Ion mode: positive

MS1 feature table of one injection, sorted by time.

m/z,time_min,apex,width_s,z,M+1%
406.337,17.55,2.5e1,8,-,-
962.603,17.55,2.3e1,5,-,-
585.513,17.55,2.3e1,4,-,-
506.467,17.55,2.2e1,9,-,-
341.274,17.55,1.7e1,12,-,-
702.548,17.55,1.4e1,3,-,-
616.588,17.56,4.7e1,6,-,-
357.264,17.56,4.0e1,9,-,-
102.132,17.56,2.9e1,9,-,-
587.525,17.56,2.7e1,3,-,-
112.090,17.56,2.5e1,21,-,-
525.520,17.56,2.5e1,9,-,-
643.600,17.56,2.3e1,4,-,-
507.477,17.56,1.9e1,5,-,-
454.391,17.56,1.7e1,4,-,-
136.026,17.56,1.3e1,4,-,-
724.713,17.56,1.2e1,6,-,-
549.524,17.57,3.4e1,17,-,-
567.578,17.57,3.2e1,8,-,-
523.494,17.57,2.6e1,3,-,-
519.477,17.57,2.4e1,8,-,-
720.731,17.57,2.3e1,4,-,-
391.288,17.57,1.5e1,5,-,-
489.356,17.58,3.4e1,5,-,-
401.294,17.58,3.3e1,10,-,-
399.303,17.58,2.7e1,5,-,-
663.671,17.58,2.4e1,8,-,-
597.638,17.58,2.0e1,4,-,-
145.994,17.59,3.8e1,6,-,-
534.508,17.59,3.1e1,4,-,-
601.533,17.59,2.9e1,5,-,-
304.985,17.59,1.6e1,5,-,-
578.567,17.60,5.3e1,4,-,-
524.528,17.60,3.6e1,7,-,-
445.319,17.60,3.1e1,2,-,-
129.992,17.60,2.9e1,17,-,-
626.657,17.60,2.6e1,6,-,-
518.472,17.60,1.9e1,6,-,-
494.478,17.60,1.9e1,7,-,-
647.643,17.61,3.3e1,4,-,-
583.592,17.61,2.8e1,4,-,-
700.678,17.61,2.7e1,5,-,-
651.678,17.61,2.4e1,8,-,-
371.282,17.61,2.3e1,5,-,-
677.695,17.61,2.1e1,3,-,-
492.451,17.61,2.1e1,6,-,-
686.444,17.61,1.8e1,6,-,-
234.015,17.61,1.2e1,3,-,-
135.009,17.61,1.2e1,5,-,-
217.110,17.61,2.9e1,12,-,-
559.494,17.61,2.8e1,7,-,-
675.662,17.61,2.8e1,8,-,-
443.339,17.61,2.6e1,5,-,-
533.371,17.61,2.3e1,9,-,-
158.971,17.62,4.6e1,4,-,-
571.495,17.62,3.0e1,13,-,-
496.485,17.62,2.6e1,4,-,-
751.532,17.62,2.5e1,9,-,-
469.925,17.62,1.9e1,6,-,-
273.178,17.62,1.9e1,4,-,-
687.659,17.62,1.7e1,7,-,-
634.887,17.62,1.5e1,3,-,-
588.547,17.63,4.2e1,9,-,-
526.531,17.63,3.9e1,5,-,-
510.514,17.63,2.7e1,4,1,41
747.583,17.63,2.5e1,18,-,-
574.541,17.64,3.9e1,7,-,-
587.518,17.64,2.8e1,3,-,-
445.328,17.64,2.8e1,5,-,-
654.583,17.64,2.6e1,3,-,-
415.299,17.64,2.6e1,4,-,-
733.575,17.64,2.1e1,4,-,-
799.529,17.64,2.0e1,3,-,-
565.542,17.65,3.1e1,5,-,-
665.675,17.65,2.8e1,7,-,-
327.260,17.65,1.7e1,8,-,-
102.091,17.65,1.5e1,11,-,-
537.922,17.65,1.2e1,7,-,-
605.908,17.65,1.1e1,4,-,-
660.644,17.66,5.5e1,8,-,-
611.634,17.66,2.9e1,7,-,-
584.623,17.66,2.7e1,9,-,-
385.301,17.66,2.6e1,8,-,-
520.487,17.66,2.5e1,3,-,-
541.565,17.66,1.9e1,5,-,-
508.485,17.66,1.9e1,4,-,-
401.951,17.66,1.5e1,4,-,-
498.414,17.66,1.4e1,4,-,-
650.655,17.66,5.4e1,8,-,-
674.663,17.66,4.6e1,17,-,-
524.516,17.66,4.3e1,5,-,-
560.527,17.66,3.9e1,4,-,-
614.567,17.66,3.3e1,5,-,-
670.632,17.66,3.0e1,6,-,-
673.659,17.66,2.1e1,9,-,-
694.733,17.66,1.8e1,3,-,-
569.471,17.66,1.5e1,3,-,-
678.698,17.67,4.1e1,10,-,-
522.508,17.67,3.9e1,4,-,-
551.552,17.67,2.9e1,5,-,-
570.612,17.67,2.5e1,7,-,-
533.484,17.67,2.5e1,6,-,-
699.651,17.67,1.6e1,5,-,-
673.544,17.67,1.2e1,4,-,-
588.559,17.68,4.8e1,8,-,-
598.631,17.68,2.9e1,6,-,-
730.713,17.68,1.6e1,3,-,-
464.427,17.68,1.4e1,3,-,-
469.933,17.68,1.3e1,7,-,-
658.634,17.69,4.5e1,8,-,-
600.547,17.69,4.1e1,8,-,-
649.647,17.69,3.6e1,9,-,-
605.580,17.69,3.4e1,4,-,-
589.556,17.69,3.2e1,7,-,-
656.619,17.69,3.2e1,7,-,-
582.603,17.70,5.6e1,8,1,57
548.518,17.70,5.1e1,7,-,-
226.957,17.70,5.1e1,4,-,-
540.557,17.70,4.8e1,15,-,-
549.515,17.70,3.7e1,5,-,-
546.504,17.70,3.6e1,7,-,-
666.701,17.70,3.2e1,4,-,-
545.481,17.70,2.8e1,9,-,-
798.533,17.70,2.4e1,7,-,-
484.500,17.70,1.6e1,4,-,-
394.356,17.70,1.6e1,5,-,-
393.306,17.70,1.2e1,7,-,-
959.585,17.71,5.0e1,6,-,-
553.559,17.71,3.8e1,3,-,-
563.552,17.71,3.1e1,5,-,-
413.271,17.71,2.6e1,5,-,-
520.494,17.71,2.5e1,5,-,-
695.533,17.71,2.1e1,4,-,-
691.517,17.71,1.9e1,7,-,-
726.694,17.71,1.8e1,9,-,-
480.452,17.71,1.7e1,6,-,-
568.582,17.72,5.4e1,17,1,42
573.512,17.72,3.7e1,6,-,-
587.529,17.72,3.4e1,8,-,-
617.584,17.72,3.2e1,10,-,-
512.524,17.72,2.9e1,8,-,-
659.630,17.72,2.8e1,7,-,-
853.483,17.72,1.4e1,3,-,-
638.662,17.72,5.6e1,8,-,-
538.540,17.72,5.3e1,14,-,-
536.523,17.72,4.8e1,7,-,-
577.548,17.72,4.0e1,11,-,-
445.315,17.72,3.6e1,6,-,-
601.553,17.72,3.2e1,6,-,-
763.535,17.72,3.0e1,7,-,-
559.495,17.72,2.5e1,2,-,-
705.538,17.72,2.4e1,6,-,-
716.718,17.72,2.3e1,5,-,-
491.443,17.72,1.9e1,3,-,-
136.023,17.72,1.9e1,5,-,-
470.473,17.72,1.4e1,3,-,-
568.593,17.73,5.4e1,4,-,-
633.615,17.73,4.2e1,11,-,-
678.692,17.73,4.2e1,8,-,-
539.534,17.73,4.1e1,6,-,-
532.491,17.73,3.2e1,12,-,-
797.523,17.73,3.1e1,4,-,-
643.608,17.73,3.1e1,4,-,-
629.582,17.73,2.7e1,5,-,-
541.541,17.73,2.7e1,7,-,-
313.248,17.73,2.6e1,5,-,-
626.576,17.73,2.6e1,6,-,-
506.472,17.73,2.4e1,5,-,-
762.570,17.73,1.7e1,4,-,-
702.558,17.73,1.5e1,6,-,-
477.410,17.73,1.4e1,2,-,-
562.536,17.74,5.5e1,15,-,-
650.664,17.74,5.3e1,7,-,-
609.617,17.74,4.8e1,10,-,-
574.538,17.74,4.3e1,5,-,-
614.560,17.74,3.7e1,4,-,-
525.527,17.74,3.1e1,4,-,-
960.584,17.74,3.0e1,5,-,-
645.604,17.74,2.7e1,4,-,-
217.111,17.74,2.5e1,4,-,-
366.329,17.74,1.8e1,9,-,-
341.281,17.74,1.4e1,4,-,-
441.319,17.74,1.2e1,5,-,-
550.535,17.75,5.3e1,14,1,57
603.574,17.75,3.9e1,5,-,-
547.497,17.75,3.6e1,7,-,-
406.340,17.75,2.9e1,6,-,-
661.651,17.75,2.9e1,5,-,-
570.495,17.75,2.5e1,9,-,-
482.465,17.75,2.1e1,5,-,-
215.130,17.75,1.3e1,5,-,-
893.504,17.75,1.2e1,4,-,-
554.566,17.76,5.4e1,18,-,-
624.654,17.76,5.2e1,12,-,-
605.576,17.76,5.0e1,3,-,-
630.601,17.76,4.0e1,12,-,-
521.488,17.76,3.0e1,10,-,-
718.727,17.76,2.5e1,7,-,-
599.524,17.76,2.5e1,9,-,-
492.450,17.76,2.0e1,5,-,-
595.507,17.76,1.6e1,4,-,-
621.612,17.77,4.4e1,7,-,-
595.604,17.77,3.7e1,5,-,-
619.604,17.77,3.6e1,4,-,-
601.536,17.77,3.5e1,5,-,-
556.586,17.77,2.5e1,6,-,-
543.471,17.77,1.8e1,4,-,-
468.453,17.77,1.7e1,5,-,-
750.542,17.77,1.6e1,4,-,-
391.291,17.77,1.6e1,5,-,-
548.527,17.77,4.6e1,2,-,-
623.632,17.77,4.2e1,7,-,-
607.601,17.77,3.4e1,3,-,-
560.517,17.77,3.3e1,4,-,-
512.534,17.77,2.6e1,3,-,-
555.572,17.78,2.2e1,7,-,-
528.555,17.78,1.9e1,8,-,-
523.505,17.79,2.7e1,11,-,-
103.509,17.82,4.9e1,2,-,-
732.589,17.82,2.2e1,4,-,-
139.930,17.83,5.3e1,2,-,-
178.998,17.83,3.8e1,4,-,-
718.569,17.83,2.1e1,4,-,-
166.990,17.83,2.7e1,4,-,-
130.013,17.83,2.0e1,4,-,-
126.971,17.84,3.4e1,2,-,-
268.897,17.84,3.1e1,2,-,-
342.814,17.84,1.9e1,6,-,-
243.893,17.86,5.5e1,3,-,-
112.964,17.86,5.3e1,17,-,-
199.988,17.86,3.3e1,3,-,-
592.660,17.86,1.9e1,6,-,-
341.816,17.88,4.8e1,5,-,-
133.934,17.88,4.4e1,4,-,-
293.865,17.88,3.8e1,2,-,-
353.835,17.88,2.8e1,4,-,-
526.684,17.88,1.8e1,2,-,-
113.016,17.88,1.4e1,5,-,-
314.826,17.89,2.0e1,4,-,-
516.724,17.89,1.9e1,4,-,-
295.856,17.89,1.7e1,3,-,-
129.957,17.90,2.8e1,4,-,-
160.965,17.90,1.5e1,3,-,-
377.791,17.90,1.1e1,6,-,-
187.965,17.91,1.7e1,12,-,-
163.998,17.91,1.7e1,8,-,-
421.810,17.92,1.9e1,5,-,-
375.798,17.92,1.6e1,4,-,-
294.869,17.93,2.7e1,3,-,-
271.897,17.93,2.5e1,9,-,-
125.969,17.93,1.7e1,5,-,-
156.975,17.94,5.2e1,9,-,-
126.966,17.94,3.7e1,13,-,-
302.895,17.94,1.6e1,4,-,-
127.458,17.94,1.4e1,13,-,-
136.465,17.94,1.3e1,11,-,-
208.426,17.94,1.2e1,4,-,-
259.888,17.95,4.1e1,8,-,-
299.904,17.95,3.9e1,3,-,-
144.987,17.95,2.8e1,8,-,-
183.990,17.95,2.7e1,10,-,-
102.015,17.95,1.5e1,2,-,-
275.895,17.96,5.4e1,12,-,-
127.966,17.96,1.9e1,8,-,-
334.791,17.96,1.8e1,3,-,-
253.839,17.96,1.3e1,4,-,-
409.797,17.96,1.2e1,4,-,-
256.891,17.97,3.0e1,5,-,-
494.815,17.97,2.6e1,8,-,-
262.862,17.97,2.1e1,7,-,-
109.022,17.97,1.9e1,7,-,-
305.909,17.97,1.8e1,4,-,-
148.975,17.97,1.2e1,7,-,-
117.938,17.98,3.4e1,16,-,-
146.977,17.98,2.1e1,6,-,-
180.994,17.98,1.5e1,8,-,-
148.471,17.98,1.5e1,6,-,-
137.972,17.98,1.5e1,3,-,-
110.522,17.99,3.9e1,17,-,-
480.717,17.99,2.6e1,8,1,50
318.805,17.99,2.4e1,5,-,-
597.644,17.99,1.7e1,4,-,-
512.834,17.99,3.3e1,9,-,-
289.894,17.99,1.1e1,4,-,-
137.991,18.00,1.8e1,5,-,-
304.901,18.01,4.8e1,12,-,-
260.879,18.01,2.8e1,5,-,-
300.902,18.01,2.7e1,4,-,-
406.795,18.01,1.8e1,7,-,-
199.996,18.02,2.2e1,4,-,-
125.966,18.02,1.3e1,5,-,-
276.904,18.03,2.1e1,4,-,-
148.476,18.03,1.3e1,3,-,-
131.975,18.04,2.8e1,9,-,-
124.962,18.05,1.3e1,3,-,-
218.869,18.05,1.4e1,4,-,-
217.865,18.06,1.6e1,4,-,-
230.897,18.07,1.4e1,11,-,-
111.519,18.07,1.3e1,3,-,-
404.808,18.07,1.3e1,3,-,-
185.921,18.07,1.1e1,4,-,-
238.375,18.08,1.5e1,8,-,-
244.873,18.09,3.0e1,10,-,-
288.893,18.09,1.7e1,7,-,-
218.874,18.09,1.4e1,4,-,-
410.787,18.10,1.1e1,5,-,-
509.720,18.10,2.1e1,8,-,-
263.873,18.11,3.8e1,15,-,-
509.732,18.11,2.1e1,6,-,-
117.964,18.12,1.1e1,4,-,-
262.868,18.13,1.9e1,8,-,-
193.930,18.13,1.4e1,4,-,-
259.899,18.14,3.8e1,5,-,-
304.901,18.14,2.4e1,4,-,-
285.893,18.14,1.7e1,5,-,-
276.905,18.15,2.9e1,8,-,-
318.800,18.15,2.8e1,11,-,-
305.901,18.15,2.2e1,8,-,-
144.983,18.15,1.5e1,3,-,-
512.820,18.15,1.4e1,4,-,-
217.871,18.16,1.6e1,4,-,-
260.884,18.18,1.4e1,2,-,-
235.883,18.18,1.4e1,7,-,-
158.004,18.21,2.2e1,4,-,-
131.937,18.21,1.1e1,5,-,-
117.942,18.22,3.3e1,10,-,-
172.000,18.23,1.6e1,4,-,-
126.966,18.23,1.5e1,3,-,-
481.722,18.23,1.1e1,11,-,-
408.795,18.24,4.5e1,6,-,-
260.888,18.24,1.5e1,4,-,-
103.961,18.24,1.1e1,3,-,-
184.983,18.25,1.9e1,2,-,-
158.010,18.25,1.6e1,5,-,-
145.935,18.26,4.3e1,8,-,-
156.971,18.27,1.8e1,4,-,-
480.725,18.27,1.5e1,7,-,-
151.962,18.27,1.2e1,3,-,-
193.928,18.27,1.1e1,4,-,-
363.801,18.28,3.1e1,6,-,-
115.972,18.28,2.7e1,8,-,-
256.890,18.29,2.0e1,6,-,-
276.909,18.30,1.5e1,4,-,-
126.970,18.32,1.5e1,5,-,-
141.000,18.32,1.1e1,4,-,-
101.964,18.33,1.1e1,2,-,-
193.933,18.35,1.7e1,8,-,-
263.873,18.36,3.0e1,10,-,-
145.932,18.36,2.6e1,6,-,-
241.892,18.36,2.0e1,4,-,-
276.903,18.36,1.7e1,5,-,-
363.796,18.37,2.2e1,7,-,-
145.960,18.37,1.9e1,6,-,-
143.964,18.38,4.1e1,6,-,-
110.020,18.38,2.1e1,7,-,-
149.962,18.38,1.4e1,6,-,-
142.964,18.40,5.0e1,5,-,-
256.892,18.41,1.3e1,5,-,-
114.972,18.43,3.3e1,8,-,-
118.945,18.44,3.2e1,4,-,-
139.028,18.44,1.3e1,5,-,-
262.867,18.45,1.5e1,6,-,-
453.792,18.45,1.2e1,4,-,-
149.959,18.46,1.2e1,6,-,-
156.974,18.47,1.4e1,9,-,-
107.955,18.47,1.2e1,12,-,-
112.957,18.49,2.1e1,4,-,-
193.929,18.49,1.2e1,8,-,-
143.965,18.51,4.3e1,21,-,-
142.966,18.52,4.0e1,20,-,-
408.792,18.54,2.3e1,7,-,-
112.960,18.54,1.3e1,5,-,-
159.974,18.54,2.7e1,7,-,-
186.962,18.55,4.2e1,17,-,-
107.953,18.55,2.1e1,6,-,-
117.936,18.56,3.0e1,3,-,-
140.959,18.56,1.3e1,2,-,-
303.886,18.61,1.4e1,4,-,-
159.972,18.65,2.5e1,5,-,-
146.943,18.67,3.2e1,23,-,-
135.951,18.68,2.7e1,22,-,-
246.866,18.69,3.1e1,5,-,-
408.797,18.69,1.7e1,8,-,-
126.968,18.69,1.1e1,3,-,-
262.862,18.71,1.3e1,6,-,-
246.871,18.73,2.9e1,4,-,-
258.890,18.75,3.7e1,7,-,-
145.934,18.75,3.6e1,4,-,-
100.940,18.76,1.6e1,5,-,-
143.964,18.77,4.4e1,15,-,-
159.970,18.77,2.5e1,3,-,-
114.972,18.78,1.8e1,6,-,-
149.962,18.78,1.2e1,3,-,-
117.940,18.80,3.6e1,11,-,-
139.970,18.80,3.4e1,8,-,-
246.869,18.82,2.0e1,12,1,15
262.872,18.85,1.5e1,3,-,-
263.868,18.86,1.6e1,3,-,-
117.937,18.87,4.6e1,13,-,-
186.962,18.92,2.9e1,5,-,-
